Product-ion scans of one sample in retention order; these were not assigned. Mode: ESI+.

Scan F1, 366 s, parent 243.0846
97.0255 50
123.1160 115
127.0071 36
131.0692 126
134.9098 70
138.9341 162
144.9921 179
155.0649 125
158.9927 87
164.1875 46
164.9275 49
166.9423 123
172.9365 114
178.8802 137
178.9001 197
178.9271 82
180.9902 191
181.9280 333
183.0241 65
192.9366 50
193.0816 147
195.0081 19
196.9644 137
198.8944 183
206.8988 125
211.0942 98
224.8995 87
224.9360 81
226.2459 25
243.0850 999

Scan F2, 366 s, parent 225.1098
84.9592 999
85.0684 40
96.9341 184
104.0317 205
104.0527 12
104.9911 270
105.0195 16
109.0128 180
109.0349 28
124.9911 484
125.0334 15
131.0945 150
132.8871 47
144.9302 334
161.0191 104
165.1016 34
172.9089 169
178.9353 32
179.0682 68
188.9338 363
188.9606 28
190.9256 317
192.9363 563
197.8868 166
206.9060 47
225.1092 812

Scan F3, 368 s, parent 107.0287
50.9713 106
56.9617 137
59.0072 999
59.0482 22
74.9317 922
75.0015 853
77.0040 76
77.0167 143
88.9532 263
89.0197 357

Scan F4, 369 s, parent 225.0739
84.9605 812
136.9305 999
136.9827 48
146.9224 448
146.9559 395
160.9386 700
160.9714 691
162.9081 783
162.9496 34
175.0220 841
175.0699 46
179.0714 293
181.9755 427
188.9299 365
192.9436 742
206.8839 372
206.9063 241
206.9471 387
209.9340 181
225.0734 616

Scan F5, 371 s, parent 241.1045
58.9589 321
83.0851 615
84.9590 999
110.9759 280
126.9006 717
130.8877 631
130.9497 30
136.0729 313
151.0408 143
152.0418 122
160.9045 71
160.9666 473
161.0015 34
164.9459 407
167.0000 198
172.9355 295
172.9583 413
190.9637 246
203.9297 816
203.9658 60
208.9092 680
209.1794 41
220.9043 41
222.8827 280
222.9181 190
223.0253 39
241.1051 174

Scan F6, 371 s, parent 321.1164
52.9998 182
68.0226 135
94.0372 30
95.0462 46
96.0168 139
98.0337 87
108.0507 47
111.0417 341
127.0360 571
139.0351 105
142.0602 30
155.0391 96
156.0737 142
157.0475 191
157.0711 84
169.0182 41
173.0794 37
176.0667 41
185.0404 82
189.0416 39
195.0207 41
208.0648 63
225.0392 37
229.0659 406
255.1154 86
257.1009 825
265.8827 46
273.0959 629
275.0792 41
284.8872 92
284.9098 34
289.1266 999
302.8584 47
303.1426 604
303.8963 41
321.1155 31

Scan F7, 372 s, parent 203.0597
56.9617 26
115.0044 37
124.9406 40
128.9884 160
129.0408 5
134.9572 14
141.0224 36
152.9776 39
166.9692 32
169.9474 99
169.9731 13
170.9209 90
170.9583 46
170.9904 427
184.8867 66
184.9564 97
184.9694 59
185.0067 309
185.0437 89
185.1110 7
203.0590 999

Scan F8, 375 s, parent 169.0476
60.9377 23
69.0702 10
80.9900 42
84.9593 45
90.8995 13
90.9471 42
104.0521 24
106.9430 56
108.9688 222
111.0101 63
118.9208 599
119.0116 255
119.0990 23
120.9753 13
122.9474 27
125.0961 56
133.0500 30
136.9316 999
136.9908 27
137.9156 29
138.0443 71
139.1003 14
144.9077 96

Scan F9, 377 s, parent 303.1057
60.0784 22
84.9557 28
131.0701 50
137.0762 35
155.0693 26
162.9353 34
169.0047 9
169.0454 23
172.0358 25
176.0995 10
187.0576 67
190.0048 17
198.9352 16
201.0703 48
202.8940 43
206.9295 45
208.0636 21
216.0520 49
220.8783 25
224.9084 36
234.9529 30
243.8685 68
252.9029 146
252.9369 47
253.9286 11
256.9168 48
257.8945 35
259.0786 201
264.9143 21
265.1184 11
266.9043 31
271.0147 22
271.1325 97
272.9552 8
303.1060 999

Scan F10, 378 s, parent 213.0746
83.0868 25
84.9603 999
84.9945 26
86.9557 37
100.1139 167
100.9518 50
133.0018 66
134.9408 376
137.0275 95
137.0518 11
141.0105 104
146.9396 142
147.0211 75
151.9325 24
153.0032 33
153.0416 48
158.9839 12
162.9483 214
164.9767 39
165.0853 125
166.9518 58
169.9819 30
174.8781 15
176.9108 30
176.9525 31
177.0297 204
181.0793 45
182.9847 38
188.0914 84
194.8579 54
194.9063 108
194.9492 42
195.0674 98

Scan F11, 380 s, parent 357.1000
84.9606 13
145.0157 31
164.9287 15
168.9581 13
189.0432 69
215.0631 13
233.0709 127
259.0887 43
277.0961 221
321.1232 999
322.1286 18

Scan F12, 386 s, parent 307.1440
59.9139 24
83.0166 19
105.0447 53
111.0422 90
113.0191 100
114.9450 69
133.0232 58
142.0566 198
155.0692 40
175.0571 100
179.0730 51
199.0936 92
201.9767 86
202.0010 15
202.8995 49
215.0957 46
221.0183 46
229.0310 86
230.1125 101
230.1504 13
239.0320 33
242.8821 119
242.9970 98
243.8838 33
245.8279 82
248.8777 181
254.9030 48
256.8597 58
259.1148 36
261.9034 16
270.8757 133
270.9159 108
274.9910 60
288.9658 126
289.1270 999
289.2029 12

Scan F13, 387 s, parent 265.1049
80.9900 126
81.0087 19
84.9588 449
84.9881 42
85.9620 290
98.9767 714
99.0452 566
122.0789 56
136.9280 251
145.0996 210
158.9971 691
159.0226 113
161.1162 115
173.0130 236
175.0257 155
177.0888 903
186.9407 76
190.8532 247
214.9080 82
228.9565 249
239.9564 149
246.8853 278
247.0899 130
265.1024 999

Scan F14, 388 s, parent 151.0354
55.9351 76
56.9653 66
70.0386 244
73.0039 310
81.9583 170
81.9803 14
86.9633 100
88.9528 104
88.9984 173
89.0072 186
90.9026 215
93.0704 47
96.9874 57
102.9575 74
103.0144 972
103.0607 12
104.9550 100
104.9950 226
111.9030 119
118.9174 73
118.9638 384
119.0066 610
121.0178 320
130.9497 39
133.0256 999
134.1276 89
134.9418 166

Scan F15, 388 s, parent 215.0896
69.0096 39
79.9523 251
84.9583 251
126.9510 124
136.9322 999
137.1405 32
140.9157 266
140.9523 11
140.9954 207
150.9703 55
160.9422 222
165.0203 120
169.0735 135
170.9353 129
178.8714 98
178.9350 130
178.9729 156
179.8767 56
179.9297 97
179.9745 19
180.7913 16
182.8960 113
183.9598 179
185.0828 110
185.8587 47
196.9004 257
196.9565 20
196.9824 281
215.0883 600

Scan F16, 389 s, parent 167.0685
74.9291 111
76.9270 141
77.0362 146
84.9628 287
85.0618 44
88.9532 999
89.0036 28
102.9435 175
102.9659 14
104.9668 91
106.9751 112
112.0813 25
117.0295 30
120.9538 284
134.9445 56
135.0197 345
136.9842 153
146.0180 65
149.0243 343
149.1888 17
160.9221 24

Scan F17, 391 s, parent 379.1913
67.0178 35
70.0644 22
80.9463 25
118.9222 45
184.0743 57
185.0258 39
194.8819 27
196.9422 23
201.0726 78
217.0409 30
238.8631 30
250.9865 91
272.0886 45
273.8816 76
279.0813 56
279.7973 50
283.0468 25
284.9000 44
285.8493 22
289.1249 104
296.9638 69
297.8865 31
303.1431 320
315.1048 40
316.0066 29
322.8423 26
324.8209 23
333.1497 68
333.7626 26
335.0620 36
335.1577 61
343.8579 62
347.1640 999
347.2412 28
361.1628 123
379.1908 846

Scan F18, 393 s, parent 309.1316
73.0265 69
122.0720 32
125.0205 135
130.0683 16
157.8766 100
159.0933 56
160.0574 79
163.9693 131
188.9182 32
200.9075 30
202.0738 23
207.0988 64
212.8493 23
219.0820 25
221.0762 19
221.1110 29
229.8299 27
230.9858 16
235.8716 67
240.8728 78
244.8941 32
245.8033 15
245.9995 36
248.9276 84
251.0875 84
252.1271 51
255.9343 31
256.9230 39
267.8334 80
272.8292 32
272.8846 34
273.1120 45
291.0792 19
293.0751 25
296.2492 24
309.1332 999

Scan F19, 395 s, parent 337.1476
80.9474 66
83.0096 44
112.0487 34
141.0540 29
172.0654 28
173.0438 51
181.9855 54
199.0932 37
204.9617 14
215.0863 36
219.0775 18
223.0539 45
228.9755 29
229.0647 15
229.1040 16
245.1058 24
251.0865 48
261.1356 76
263.1179 44
272.8403 48
272.8809 13
272.9636 18
273.0008 29
273.1096 67
279.9894 26
286.9411 60
287.1110 39
289.1260 999
290.8601 14
291.1088 12
291.1405 30
298.9400 22
300.8866 41
301.1192 26
305.1470 123
319.1360 412

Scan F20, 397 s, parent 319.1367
100.9893 44
124.9917 23
139.0776 34
145.0151 53
169.0457 28
173.0117 26
189.0424 59
189.9206 14
203.0586 25
204.9516 38
207.9084 28
209.8815 27
233.0704 244
241.0406 14
242.0457 19
242.1127 19
242.8390 59
243.0975 10
248.8860 18
254.8364 11
255.0867 24
255.8646 19
258.9638 13
265.9107 17
268.9174 11
287.1111 999
287.1735 33
319.1374 442

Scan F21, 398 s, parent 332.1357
255.0582 9
280.7603 19
298.8867 8
299.9449 15
300.8668 15
332.1376 999

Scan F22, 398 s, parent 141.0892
56.9640 245
67.0520 173
76.9276 999
76.9754 19
76.9970 207
78.9670 268
78.9850 217
79.0134 377
96.9263 158
102.9476 30
106.9618 237
107.0039 134
108.9766 630
109.0057 51
109.0236 305
122.9105 162
122.9918 250
123.0132 130

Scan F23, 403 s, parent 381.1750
68.0222 126
84.9608 192
98.0326 167
99.0427 177
125.0555 214
155.0653 226
156.0757 162
169.0816 137
171.0627 330
186.0875 135
187.0480 218
201.0722 438
203.0829 232
210.1914 235
215.0943 87
217.0722 251
229.0674 109
245.1014 929
257.8343 126
274.9874 225
278.9468 176
279.1591 214
282.8598 198
284.8719 187
289.1270 659
291.0734 259
318.0852 279
327.8772 138
330.9140 164
333.1522 327
335.1620 121
362.8840 104
363.1124 235
363.1633 320
364.0500 89
381.1772 999

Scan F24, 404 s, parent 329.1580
80.0229 377
93.0302 144
95.0472 221
121.0601 210
123.0410 392
125.0138 287
134.9414 175
137.0561 627
138.0664 215
165.0489 315
180.0716 246
183.0629 999
191.1068 330
197.0424 160
197.0751 782
200.9855 206
218.8681 360
230.8794 179
236.0737 210
241.8330 500
245.8639 170
248.9187 125
250.9071 133
255.1256 841
258.8699 203
267.0331 167
267.1131 186
267.8657 418
278.9052 236
283.8739 422
291.1084 278
293.1656 153
296.1307 352
296.9028 159
297.0927 228
329.1559 168

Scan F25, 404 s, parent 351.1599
67.0153 82
68.9927 108
83.0111 116
111.0419 101
130.0470 80
135.0422 95
145.0164 84
155.0362 111
201.0090 59
201.0688 115
207.0990 61
227.9115 80
229.0652 65
229.1097 118
230.8185 73
234.8878 144
243.0870 91
245.0682 102
254.8685 51
254.9164 118
264.9298 70
272.8753 58
277.0963 494
282.8277 65
282.8780 73
286.8853 60
294.8624 50
295.8072 53
295.9124 82
301.1264 522
307.7720 71
312.8891 72
319.1374 999
322.1162 117
333.1515 576
351.1631 764

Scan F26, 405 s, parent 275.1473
57.0698 69
57.0834 12
68.9979 79
84.9610 72
85.0633 48
85.9650 83
95.0481 102
107.0873 34
112.9896 16
155.0392 17
159.0326 81
163.9338 52
164.9854 70
167.9662 65
178.8862 33
179.9694 86
180.9880 41
184.0675 15
185.0486 201
186.8740 16
187.1490 19
195.0074 14
200.9206 71
206.9378 87
214.1441 17
214.9180 57
219.8870 13
223.9070 14
224.9149 40
230.9244 123
239.8574 24
240.0656 42
256.9099 36
257.1963 97
257.7508 41
275.1473 999

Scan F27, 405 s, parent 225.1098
84.9563 473
92.9479 87
115.0030 219
116.0804 723
116.1281 24
135.0836 157
146.9320 487
146.9577 361
160.9055 524
160.9403 191
163.9650 34
178.9826 333
189.0380 286
192.9407 999
192.9704 86
196.1647 144
206.9414 302
207.8281 214
225.1106 838

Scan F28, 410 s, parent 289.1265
58.9589 28
95.0097 15
98.9348 44
98.9554 10
108.9723 29
131.0375 45
139.0358 74
157.0145 14
171.0349 46
179.0304 68
185.0795 38
187.0370 6
206.9062 50
220.8797 9
222.8584 51
226.8991 35
229.0659 13
236.9065 58
239.0192 60
239.1117 63
240.8591 140
250.9074 29
252.8653 34
252.9049 138
252.9924 6
253.9101 35
257.1006 198
257.1773 6
257.8512 40
262.1274 24
270.9064 41
271.3328 15
271.8318 15
289.1267 999

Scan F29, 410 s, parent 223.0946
56.9628 116
73.0267 230
84.9604 183
87.0415 411
89.0599 559
92.9027 351
123.0432 206
138.9213 145
144.9575 121
145.0845 258
146.9567 295
148.9044 68
163.9289 120
172.9361 999
172.9539 543
172.9955 87
174.9587 340
186.9691 358
190.9050 34
194.8640 285
223.0947 896

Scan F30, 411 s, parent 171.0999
55.0523 334
56.9668 338
74.9317 221
75.0123 18
106.9872 96
112.9778 115
116.9284 179
119.0115 183
119.0684 28
120.9501 359
121.0044 292
121.1579 12
122.9712 220
125.9965 197
127.0071 44
129.9659 120
134.9422 206
135.0171 36
138.9619 166
138.9952 16
139.0176 137
145.9718 12
152.9788 999
153.8598 17
153.9569 21
171.1030 41

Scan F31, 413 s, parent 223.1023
74.9306 223
83.0226 698
83.0481 53
89.0582 931
101.0928 195
130.9663 728
131.0005 61
185.0980 462
186.9738 97
187.0039 365
188.0009 373
190.9208 335
190.9486 999
191.0202 75
195.9138 548
197.9021 285
204.8863 811
204.9646 630
204.9821 681
205.1035 416
205.1413 45
205.9468 465
206.1098 116

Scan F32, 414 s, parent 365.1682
80.9468 96
82.0019 95
83.0117 175
98.0332 300
111.0414 257
112.0487 176
126.0227 111
127.0374 81
141.0508 116
142.0599 279
155.0344 130
155.0693 279
156.0405 67
156.0771 55
156.9689 100
170.0534 68
171.0632 107
183.0635 208
199.0522 55
200.1011 56
214.9330 90
215.0829 55
272.9352 74
273.0921 119
273.8610 158
277.8651 97
294.9234 61
300.8848 60
301.1273 577
317.1214 267
318.1250 58
328.8797 103
333.1538 886
344.9191 72
347.1326 155
347.1677 999

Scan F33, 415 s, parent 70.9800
57.0910 46
70.9813 999

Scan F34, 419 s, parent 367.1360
100.9909 82
115.0067 117
141.0342 27
145.0175 374
147.0115 81
173.0440 73
175.0583 100
187.0219 46
189.0429 575
190.0468 81
199.0622 84
202.0760 77
220.0909 57
231.0529 117
233.0691 469
237.0581 33
241.1123 97
247.1671 79
256.8786 97
266.1817 81
272.3068 99
273.0830 36
274.0475 39
277.0953 60
281.0914 73
295.8363 146
298.8218 100
300.8902 51
302.8872 26
305.8912 62
306.8994 46
321.1217 292
323.1352 47
335.1562 129
349.1277 999
349.1770 105

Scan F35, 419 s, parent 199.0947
84.9589 194
84.9785 41
88.9514 300
120.9546 95
121.1456 17
126.1269 195
126.9536 65
135.0219 221
136.9280 162
137.0327 88
148.9470 160
150.9597 43
153.9182 80
166.9396 198
166.9573 182
174.0797 167
199.0949 999

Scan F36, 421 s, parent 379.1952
144.9280 14
157.0458 15
201.0721 18
209.0757 47
209.1513 19
233.0669 41
235.0652 17
277.0954 17
280.9564 18
303.1436 19
321.1194 17
347.1672 999
379.1957 923

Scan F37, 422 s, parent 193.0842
56.9413 107
58.9605 164
84.9602 999
84.9913 41
85.0071 22
88.9671 132
95.0504 86
105.0333 26
111.0176 26
112.9929 82
116.9918 144
124.9909 103
128.9509 109
128.9680 75
129.0228 42
131.0054 286
131.0372 17
136.9308 171
136.9580 13
146.9602 82
148.9602 109
163.0310 159
193.0848 312

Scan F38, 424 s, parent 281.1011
70.0749 286
87.0411 85
91.0543 229
112.9524 181
113.0624 287
148.9652 261
153.0170 158
168.9603 323
169.9503 82
174.0606 122
182.8984 195
186.9248 315
190.9403 172
191.8733 169
198.9311 188
202.9206 189
206.8759 42
206.9338 49
212.9465 999
213.9473 73
216.9399 581
223.0577 36
226.9591 315
230.9149 134
230.9590 583
231.0072 21
234.8624 454
234.9483 44
237.1103 100
237.9238 82
244.9704 83
248.9943 162
260.8520 101
262.8841 198
262.9651 209
281.1026 529

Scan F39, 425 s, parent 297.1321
83.0474 161
126.0299 46
131.0549 48
136.1142 115
139.0365 58
153.0335 59
153.0484 79
162.9661 153
171.1022 137
179.1237 113
194.8723 65
195.1003 119
200.8055 67
200.9009 86
204.8940 124
216.8706 54
218.8926 192
219.0333 94
222.0959 163
223.0916 182
224.8371 73
225.9325 144
232.9082 202
232.9452 167
232.9722 61
235.1286 80
241.1181 47
242.9354 161
246.9194 94
251.0902 100
251.8494 108
260.8692 74
260.9503 140
265.1225 54
279.1172 183
297.1313 999

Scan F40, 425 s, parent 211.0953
68.9808 653
80.9492 599
82.9288 28
84.9591 999
94.0648 833
99.0454 184
105.0676 492
105.1136 19
113.0924 87
123.0409 393
123.1556 66
158.9138 200
158.9528 420
159.0014 26
163.0401 61
164.9849 118
165.0579 425
166.9374 118
174.9981 351
178.1343 388
178.1820 19
178.9632 189
178.9987 331
192.9173 289
192.9391 337
192.9668 23
193.0138 16
193.0868 206
211.0937 507

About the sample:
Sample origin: Mus musculus
Mass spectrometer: 6545 Q-TOF LC/MS
Sample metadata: extract: chloroform-methanol-water (1:3:1); latitude and longitude as deposited: 40.00 N, 83.02 W; treatment: ARDS, engineered EVs (IL10); material: bronchoalveolar lavage fluid; health: ARDS
Data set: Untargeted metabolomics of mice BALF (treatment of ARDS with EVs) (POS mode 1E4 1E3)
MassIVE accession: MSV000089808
